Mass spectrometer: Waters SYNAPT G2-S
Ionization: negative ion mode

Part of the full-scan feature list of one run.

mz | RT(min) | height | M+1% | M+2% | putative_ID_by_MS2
343.139 | 2.66 | 8.1e3 | 19 | - |
215.092 | 2.66 | 7.5e3 | - | - |
237.075 | 2.66 | 3.6e3 | - | - |
225.113 | 2.66 | 3.4e3 | - | - |
275.095 | 2.66 | 3.0e3 | - | - |
379.101 | 2.66 | 2.6e3 | - | - |
215.129 | 2.66 | 2.4e3 | - | - |
223.096 | 2.66 | 1.7e3 | - | - |
345.155 | 2.74 | 3.7e5 | 14 | - |
413.142 | 2.74 | 2.4e4 | - | - |
349.149 | 2.74 | 1.0e4 | - | - |
469.169 | 2.74 | 9.5e3 | - | - |
447.186 | 2.74 | 8.6e3 | - | - |
418.075 | 2.74 | 6.3e3 | - | - |
469.134 | 2.74 | 4.9e3 | - | - |
465.196 | 2.74 | 3.1e3 | - | - |
347.171 | 2.74 | 2.8e3 | - | - |
617.114 | 2.74 | 2.3e3 | - | - |
307.140 | 2.74 | 1.9e3 | - | - |
230.997 | 2.80 | 7.8e4 | - | - |
350.087 | 2.80 | 4.3e4 | - | - |
151.040 | 2.80 | 3.4e4 | - | - |
295.129 | 2.80 | 9.6e3 | - | - |
107.050 | 2.80 | 6.5e3 | - | - |
199.097 | 2.80 | 5.7e3 | - | - |
415.160 | 2.80 | 4.4e3 | - | - |
363.128 | 2.80 | 3.1e3 | - | - |
243.123 | 2.80 | 3.1e3 | - | - |
467.152 | 2.80 | 1.6e3 | - | - |
427.196 | 2.88 | 7.0e4 | - | - |
369.082 | 2.88 | 3.3e4 | - | - |
193.035 | 2.88 | 2.0e4 | - | - |
173.082 | 2.88 | 1.6e4 | - | - |
359.134 | 2.88 | 1.3e4 | 13 | - |
153.019 | 2.88 | 9.4e3 | - | - |
429.211 | 2.88 | 7.6e3 | 21 | - |
245.012 | 2.88 | 6.6e3 | - | - |
495.183 | 2.88 | 6.3e3 | - | - |
287.150 | 2.88 | 4.5e3 | - | - |
373.072 | 2.88 | 3.1e3 | - | - |
341.124 | 2.88 | 2.9e3 | - | - |
245.049 | 2.88 | 1.8e3 | - | - |
329.160 | 2.88 | 1.8e3 | - | - |
423.185 | 2.88 | 1.6e3 | - | - |
413.182 | 2.88 | 1.6e3 | - | - |
187.007 | 2.94 | 7.8e4 | - | - |
195.065 | 2.94 | 2.0e4 | - | - |
273.007 | 2.94 | 1.4e4 | - | - |
345.118 | 2.94 | 1.2e4 | - | - |
193.050 | 2.94 | 5.3e3 | - | - |
202.108 | 2.94 | 4.7e3 | - | - |
246.991 | 2.94 | 4.0e3 | - | - |
527.249 | 2.94 | 3.4e3 | - | - |
283.117 | 2.94 | 1.8e3 | - | - |
439.160 | 2.94 | 1.7e3 | - | - |
397.149 | 3.00 | 5.5e3 | - | - |
557.259 | 3.00 | 4.5e3 | - | - |
263.053 | 3.00 | 4.3e3 | - | - |
537.160 | 3.00 | 4.3e3 | - | - |
421.170 | 3.00 | 3.3e3 | - | - |
599.106 | 3.00 | 2.5e3 | - | - |
471.149 | 3.00 | 1.6e3 | - | - |
229.108 | 3.00 | 1.6e3 | - | - |
255.135 | 3.08 | 2.9e4 | - | - |
163.040 | 3.08 | 2.0e4 | - | - | C9H7O3-
119.050 | 3.08 | 1.6e4 | - | - |
427.160 | 3.08 | 1.4e4 | - | - |
403.196 | 3.08 | 1.1e4 | 19 | - |
165.056 | 3.08 | 6.8e3 | - | - |
368.081 | 3.08 | 4.4e3 | - | - |
347.169 | 3.08 | 3.1e3 | - | - |
447.223 | 3.08 | 2.9e3 | - | - |
519.149 | 3.08 | 2.6e3 | - | - |
453.085 | 3.08 | 2.4e3 | - | - |
547.145 | 3.08 | 2.3e3 | - | - |
233.043 | 3.08 | 2.3e3 | - | - |
373.096 | 3.08 | 2.0e3 | - | - |
219.123 | 3.14 | 1.5e4 | - | - |
459.149 | 3.14 | 1.3e4 | 24 | 3 |
401.142 | 3.14 | 1.1e4 | - | - |
329.123 | 3.14 | 6.4e3 | - | - |
185.082 | 3.14 | 5.3e3 | - | - |
481.131 | 3.14 | 3.9e3 | - | - |
273.134 | 3.14 | 3.2e3 | - | - |
377.144 | 3.14 | 3.1e3 | - | - |
207.064 | 3.14 | 2.7e3 | - | - |
208.062 | 3.14 | 2.6e3 | - | - |
397.111 | 3.14 | 2.6e3 | - | - |
469.130 | 3.14 | 1.9e3 | - | - |
315.181 | 3.14 | 1.6e3 | - | - |
217.108 | 3.22 | 1.4e4 | - | - |
375.128 | 3.22 | 1.2e4 | - | - |
199.097 | 3.22 | 7.2e3 | - | - |
239.090 | 3.22 | 5.0e3 | - | - |
445.171 | 3.22 | 2.7e3 | - | - |
289.164 | 3.22 | 2.3e3 | - | - |
212.002 | 3.22 | 2.3e3 | - | - |
399.128 | 3.22 | 1.9e3 | - | - |
162.023 | 3.27 | 1.0e4 | - | - |
357.118 | 3.27 | 4.2e3 | - | - |
439.067 | 3.27 | 2.1e3 | - | - |
267.135 | 3.35 | 2.0e4 | - | - |
201.113 | 3.35 | 3.9e3 | - | - |
285.134 | 3.35 | 2.9e3 | - | - |
259.028 | 3.35 | 2.9e3 | - | - |
535.145 | 3.35 | 2.9e3 | - | - |
145.062 | 3.35 | 2.7e3 | - | - |
341.125 | 3.35 | 2.1e3 | - | - |
269.102 | 3.35 | 2.1e3 | - | - |
183.102 | 3.35 | 1.9e3 | - | - |
307.115 | 3.35 | 1.6e3 | - | - |
363.166 | 3.41 | 1.1e5 | 15 | - |
439.161 | 3.41 | 1.8e4 | 23 | - |
431.153 | 3.41 | 1.1e4 | - | - |
193.051 | 3.41 | 8.1e3 | - | - |
461.143 | 3.41 | 2.0e3 | - | - |
535.182 | 3.47 | 2.5e4 | - | - |
449.203 | 3.47 | 2.3e4 | 20 | - |
471.184 | 3.47 | 6.4e3 | 17 | - |
447.187 | 3.47 | 3.7e3 | - | - |
313.166 | 3.47 | 2.1e3 | - | - |
453.176 | 3.55 | 3.4e4 | - | - |
361.150 | 3.55 | 2.2e4 | 17 | - |
401.182 | 3.55 | 1.9e4 | - | - |
383.133 | 3.55 | 6.8e3 | - | - |
521.163 | 3.55 | 5.0e3 | - | - |
135.045 | 3.55 | 3.4e3 | - | - |
185.082 | 3.55 | 2.4e3 | - | - |
469.169 | 3.55 | 2.3e3 | 25 | - |
141.092 | 3.55 | 2.0e3 | - | - |
455.186 | 3.55 | 1.6e3 | - | - |
385.187 | 3.61 | 1.0e4 | - | - |
162.023 | 3.61 | 9.1e3 | - | - |
197.083 | 3.61 | 8.3e3 | - | - |
219.064 | 3.61 | 6.4e3 | - | - |
347.172 | 3.61 | 6.0e3 | - | - |
425.181 | 3.61 | 3.1e3 | 21 | - |
153.092 | 3.61 | 2.6e3 | - | - |
353.032 | 3.61 | 2.2e3 | - | - |
387.202 | 3.69 | 5.0e3 | - | - |
207.064 | 3.69 | 4.7e3 | - | - |
615.100 | 3.69 | 2.4e3 | 18 | - |
128.036 | 3.69 | 2.0e3 | - | - |
243.124 | 3.69 | 1.9e3 | - | - |
296.096 | 3.74 | 1.1e5 | 15 | - |
343.139 | 3.74 | 5.7e3 | 25 | - |
317.114 | 3.74 | 3.4e3 | - | - |
443.191 | 3.74 | 1.7e3 | - | - |
193.035 | 3.82 | 9.1e3 | - | - |
384.173 | 3.82 | 3.9e3 | - | - |
447.222 | 3.82 | 3.5e3 | - | - |
387.167 | 3.82 | 2.6e3 | - | - |
222.973 | 3.82 | 2.1e3 | - | - |
199.007 | 3.88 | 7.0e4 | - | - |
459.149 | 3.88 | 1.4e4 | 21 | - |
119.050 | 3.88 | 1.1e4 | - | - |
241.107 | 3.88 | 6.4e3 | - | - |
481.131 | 3.88 | 5.1e3 | - | - |
263.089 | 3.88 | 4.9e3 | - | - |
325.092 | 3.88 | 3.6e3 | - | - |
535.145 | 3.88 | 2.5e3 | - | - |
283.118 | 3.88 | 1.6e3 | - | - |
245.139 | 3.94 | 6.4e3 | 14 | - |
399.165 | 3.94 | 5.0e3 | - | - |
113.024 | 3.94 | 3.4e3 | - | - |
496.182 | 3.94 | 2.4e3 | - | - |
267.122 | 3.94 | 2.2e3 | - | - |
289.165 | 3.94 | 2.1e3 | - | - |
359.133 | 4.02 | 1.4e4 | 16 | - |
183.102 | 4.02 | 6.5e3 | - | - |
479.227 | 4.02 | 6.2e3 | - | - |
427.120 | 4.02 | 6.0e3 | - | - |
425.143 | 4.02 | 4.3e3 | - | - |
383.170 | 4.16 | 1.5e4 | - | - |
449.201 | 4.16 | 7.4e3 | - | - |
451.157 | 4.16 | 4.6e3 | - | - |
471.184 | 4.16 | 2.4e3 | - | - |
540.210 | 4.16 | 2.3e3 | - | - |
287.149 | 4.16 | 1.7e3 | - | - |
572.252 | 4.21 | 1.7e4 | - | - |
247.155 | 4.21 | 1.1e4 | - | - |
187.098 | 4.29 | 2.4e5 | 8 | - |
423.075 | 4.29 | 1.1e5 | - | - |
209.080 | 4.29 | 9.7e4 | - | - |
125.097 | 4.29 | 3.8e4 | - | - |
629.117 | 4.29 | 8.5e3 | 28 | - |
277.067 | 4.29 | 7.0e3 | - | - |
169.087 | 4.29 | 5.1e3 | - | - |
651.098 | 4.29 | 3.5e3 | - | - |
315.143 | 4.29 | 3.3e3 | - | - |
401.145 | 4.29 | 3.2e3 | - | - |
386.127 | 4.29 | 2.9e3 | 28 | - |
396.112 | 4.35 | 7.4e3 | 22 | - |
313.166 | 4.35 | 1.6e3 | - | - |
507.207 | 4.41 | 4.2e3 | 23 | - |
427.197 | 4.41 | 3.0e3 | 28 | - |
243.124 | 4.49 | 3.6e4 | - | - |
265.105 | 4.49 | 1.4e4 | - | - |
225.113 | 4.49 | 7.1e3 | - | - |
475.218 | 4.49 | 5.8e3 | - | - |
377.181 | 4.49 | 2.5e3 | - | - |
201.113 | 4.49 | 2.3e3 | - | - |
497.198 | 4.49 | 2.1e3 | - | - |
183.102 | 4.49 | 1.8e3 | - | - |
269.150 | 4.55 | 2.8e5 | 12 | 2 |
453.174 | 4.55 | 1.0e4 | - | - |
145.062 | 4.55 | 4.9e3 | - | - |
429.212 | 4.55 | 3.9e3 | - | - |
359.134 | 4.55 | 2.1e3 | - | - |
327.108 | 4.55 | 2.0e3 | - | - |
389.144 | 4.55 | 1.8e3 | - | - |
345.155 | 4.62 | 3.5e6 | 15 | - |
405.176 | 4.62 | 1.4e5 | 17 | - |
413.142 | 4.62 | 7.4e4 | 17 | 4 |
361.150 | 4.62 | 9.1e3 | 20 | - |
445.079 | 4.62 | 8.4e3 | - | - |
245.139 | 4.62 | 8.2e3 | - | - |
444.071 | 4.62 | 5.5e3 | - | - |
327.144 | 4.62 | 3.7e3 | - | - |
285.134 | 4.62 | 3.7e3 | - | - |
113.024 | 4.62 | 3.7e3 | - | - |
411.202 | 4.62 | 3.5e3 | - | - |
465.106 | 4.62 | 2.9e3 | - | - |
490.076 | 4.62 | 2.9e3 | 25 | - |
385.149 | 4.62 | 2.8e3 | 23 | - |
285.079 | 4.62 | 2.3e3 | - | - |
201.023 | 4.62 | 2.0e3 | - | - |
227.129 | 4.62 | 1.7e3 | - | - |
475.112 | 4.62 | 1.6e3 | - | - |
427.158 | 4.68 | 1.3e4 | 21 | - |
385.186 | 4.68 | 5.2e3 | 22 | - |
443.192 | 4.68 | 4.3e3 | 23 | - |
361.186 | 4.68 | 3.9e3 | - | - |
217.018 | 4.68 | 2.3e3 | - | - |
269.140 | 4.76 | 5.7e3 | - | - |
273.170 | 4.76 | 4.9e3 | - | - |
203.129 | 4.76 | 4.8e3 | - | - |
495.145 | 4.76 | 2.2e3 | - | - |
231.123 | 4.76 | 2.2e3 | - | - |
357.101 | 4.82 | 8.7e3 | 18 | - |
267.123 | 4.82 | 3.6e3 | - | - |
449.202 | 4.82 | 2.2e3 | - | - |
389.091 | 4.88 | 1.3e4 | - | - |
481.129 | 4.88 | 5.4e3 | - | - |
549.116 | 4.88 | 3.4e3 | 25 | - |
199.097 | 4.88 | 3.1e3 | - | - |
411.072 | 4.88 | 2.8e3 | - | - |
617.104 | 4.88 | 1.8e3 | - | - |
221.080 | 4.88 | 1.6e3 | - | - |
393.238 | 4.96 | 3.9e3 | - | - |
403.160 | 4.96 | 3.5e3 | - | - |
433.207 | 4.96 | 2.4e3 | - | - |
371.134 | 4.96 | 2.2e3 | - | - |
398.127 | 5.01 | 6.7e3 | 23 | - |
383.170 | 5.01 | 4.8e3 | - | - |
239.903 | 5.01 | 2.1e3 | - | - |
513.233 | 5.09 | 1.7e4 | 28 | - |
387.165 | 5.09 | 1.3e4 | 20 | - |
385.186 | 5.09 | 7.3e3 | 19 | - |
229.017 | 5.09 | 6.9e3 | - | - |
535.214 | 5.09 | 4.8e3 | 29 | - |
455.152 | 5.09 | 3.7e3 | - | - |
361.149 | 5.09 | 3.5e3 | - | - |
145.931 | 5.09 | 2.9e3 | - | - |
347.206 | 5.09 | 2.1e3 | - | - |
235.926 | 5.09 | 1.6e3 | - | - |
243.123 | 5.15 | 9.6e3 | - | - |
265.105 | 5.15 | 5.4e3 | - | - |
199.134 | 5.15 | 4.1e3 | - | - |
423.074 | 5.15 | 3.7e3 | - | - |
425.180 | 5.15 | 3.4e3 | 29 | - |
389.145 | 5.15 | 1.6e3 | - | - |
345.155 | 5.23 | 3.8e4 | - | - |
273.170 | 5.23 | 1.8e4 | 15 | - |
533.164 | 5.23 | 5.7e3 | - | - |
341.157 | 5.23 | 3.7e3 | - | - |
272.096 | 5.23 | 2.8e3 | - | - |
347.170 | 5.29 | 6.8e3 | - | - |
479.227 | 5.29 | 4.3e3 | - | - |
403.159 | 5.29 | 2.2e3 | - | - |
271.154 | 5.29 | 1.8e3 | - | - |
477.102 | 5.35 | 2.2e4 | - | - |
499.083 | 5.35 | 8.0e3 | - | - |
174.956 | 5.35 | 4.6e3 | 5 | - |
437.053 | 5.42 | 4.5e3 | - | - |
112.986 | 5.42 | 2.4e3 | - | - |
405.175 | 5.48 | 5.2e3 | 22 | - |
481.243 | 5.48 | 3.1e3 | - | - |
439.069 | 5.56 | 5.4e3 | - | - |
185.118 | 5.56 | 5.1e3 | - | - |
475.217 | 5.56 | 4.4e3 | 25 | - |
409.186 | 5.56 | 4.1e3 | - | - |
221.079 | 5.56 | 3.9e3 | - | - |
199.097 | 5.56 | 3.7e3 | - | - |
383.170 | 5.56 | 3.7e3 | - | - |
245.139 | 5.62 | 2.6e3 | - | - |
399.163 | 5.62 | 2.4e3 | - | - |
597.090 | 5.62 | 2.1e3 | 29 | - |
339.108 | 5.70 | 9.5e4 | - | - |
439.160 | 5.70 | 2.0e4 | - | - |
243.123 | 5.70 | 1.2e4 | - | - |
113.024 | 5.70 | 8.6e3 | - | - |
461.142 | 5.70 | 4.8e3 | - | - |
265.105 | 5.70 | 4.7e3 | - | - |
400.143 | 5.70 | 4.6e3 | - | - |
203.129 | 5.70 | 4.4e3 | - | - |
225.113 | 5.70 | 2.6e3 | - | - |
455.190 | 5.70 | 2.6e3 | - | - |
377.181 | 5.76 | 9.1e3 | - | - |
201.113 | 5.76 | 3.7e3 | - | - |
383.170 | 5.81 | 1.4e4 | - | - |
385.185 | 5.81 | 4.2e3 | - | - |
451.158 | 5.81 | 2.6e3 | - | - |
347.170 | 5.89 | 3.3e4 | - | - |
221.080 | 5.89 | 5.9e3 | - | - |
415.159 | 5.89 | 5.5e3 | - | - |
155.108 | 5.89 | 3.8e3 | - | - |
285.134 | 5.89 | 3.4e3 | - | - |
245.139 | 5.89 | 2.9e3 | - | - |
367.212 | 5.89 | 1.8e3 | - | - |
239.129 | 5.89 | 1.7e3 | - | - |
363.166 | 5.95 | 5.8e3 | - | - |
478.236 | 5.95 | 4.8e3 | - | - |
287.150 | 5.95 | 4.4e3 | - | - |
199.097 | 5.95 | 3.7e3 | - | - |
229.144 | 5.95 | 2.6e3 | - | - |
543.244 | 5.95 | 2.2e3 | - | - |
489.197 | 5.95 | 2.2e3 | - | - |
383.207 | 5.95 | 1.8e3 | - | - |
541.265 | 6.03 | 1.9e5 | 25 | 10 |
609.251 | 6.03 | 1.9e4 | 33 | - |
345.155 | 6.03 | 1.8e4 | 18 | - |
413.217 | 6.03 | 1.7e4 | 21 | - |
531.280 | 6.03 | 1.5e4 | 27 | - |
401.144 | 6.03 | 4.7e3 | 24 | - |
407.192 | 6.03 | 3.1e3 | - | - |
413.143 | 6.03 | 3.0e3 | - | - |
183.103 | 6.03 | 2.5e3 | - | - |
447.223 | 6.03 | 1.7e3 | - | - |
429.138 | 6.03 | 1.7e3 | - | - |
453.176 | 6.09 | 1.2e5 | 20 | - |
549.160 | 6.09 | 1.6e4 | - | - |
317.124 | 6.09 | 9.5e3 | - | - |
201.113 | 6.09 | 8.5e3 | - | - |
445.207 | 6.09 | 5.3e3 | 24 | - |
476.159 | 6.09 | 4.6e3 | - | - |
413.145 | 6.09 | 3.5e3 | - | - |
439.160 | 6.09 | 3.1e3 | - | - |
448.161 | 6.09 | 3.1e3 | - | - |
297.133 | 6.09 | 2.3e3 | - | - |
259.010 | 6.09 | 2.2e3 | 22 | - |
409.148 | 6.09 | 1.9e3 | - | - |
445.171 | 6.09 | 1.7e3 | - | - |
383.153 | 6.17 | 1.4e5 | 18 | 6 |
477.233 | 6.17 | 2.1e4 | - | - |
387.201 | 6.17 | 8.8e3 | 16 | - |
437.054 | 6.17 | 8.7e3 | - | - |
464.301 | 6.17 | 8.0e3 | - | - |
499.215 | 6.17 | 5.1e3 | 27 | - |
377.181 | 6.17 | 4.3e3 | - | - |
403.160 | 6.17 | 4.3e3 | - | - |
411.164 | 6.17 | 2.3e3 | 26 | - |
223.096 | 6.17 | 2.2e3 | - | - |
537.231 | 6.17 | 2.1e3 | - | - |
545.258 | 6.17 | 2.1e3 | - | - |
539.249 | 6.23 | 3.4e5 | 24 | - |
357.101 | 6.23 | 5.0e4 | - | - |
462.176 | 6.23 | 4.2e4 | 26 | - |
431.191 | 6.23 | 2.3e4 | 22 | - |
607.236 | 6.23 | 1.7e4 | - | - |
431.227 | 6.23 | 6.8e3 | 14 | - |
269.139 | 6.23 | 3.1e3 | - | - |
361.150 | 6.23 | 3.0e3 | - | - |
489.196 | 6.23 | 2.7e3 | - | - |
355.175 | 6.23 | 1.6e3 | - | - |
517.134 | 6.29 | 3.3e5 | - | - |
327.145 | 6.29 | 3.7e4 | 18 | - |
259.028 | 6.29 | 3.5e4 | - | - |
425.181 | 6.29 | 8.3e3 | 23 | - |
165.979 | 6.29 | 7.8e3 | - | - |
429.212 | 6.29 | 6.3e3 | 25 | - |
530.163 | 6.29 | 4.2e3 | - | - |
548.306 | 6.29 | 3.6e3 | 31 | - |
395.132 | 6.29 | 3.4e3 | - | - |
266.017 | 6.29 | 3.4e3 | 36 | - |
246.074 | 6.29 | 2.5e3 | 23 | - |
267.123 | 6.29 | 2.5e3 | - | - |
405.176 | 6.29 | 2.4e3 | 28 | - |
459.150 | 6.29 | 2.3e3 | - | - |
477.211 | 6.29 | 2.0e3 | - | - |
295.155 | 6.29 | 1.5e3 | - | - |
433.207 | 6.37 | 2.0e5 | 18 | - |
387.165 | 6.37 | 5.3e4 | 19 | - |
455.188 | 6.37 | 3.1e4 | 23 | - |
273.170 | 6.37 | 1.8e4 | 15 | - |
341.124 | 6.37 | 1.2e4 | - | - |
503.249 | 6.37 | 9.7e3 | 30 | - |
455.152 | 6.37 | 4.4e3 | - | - |
479.227 | 6.37 | 4.3e3 | - | - |
347.170 | 6.37 | 3.6e3 | - | - |
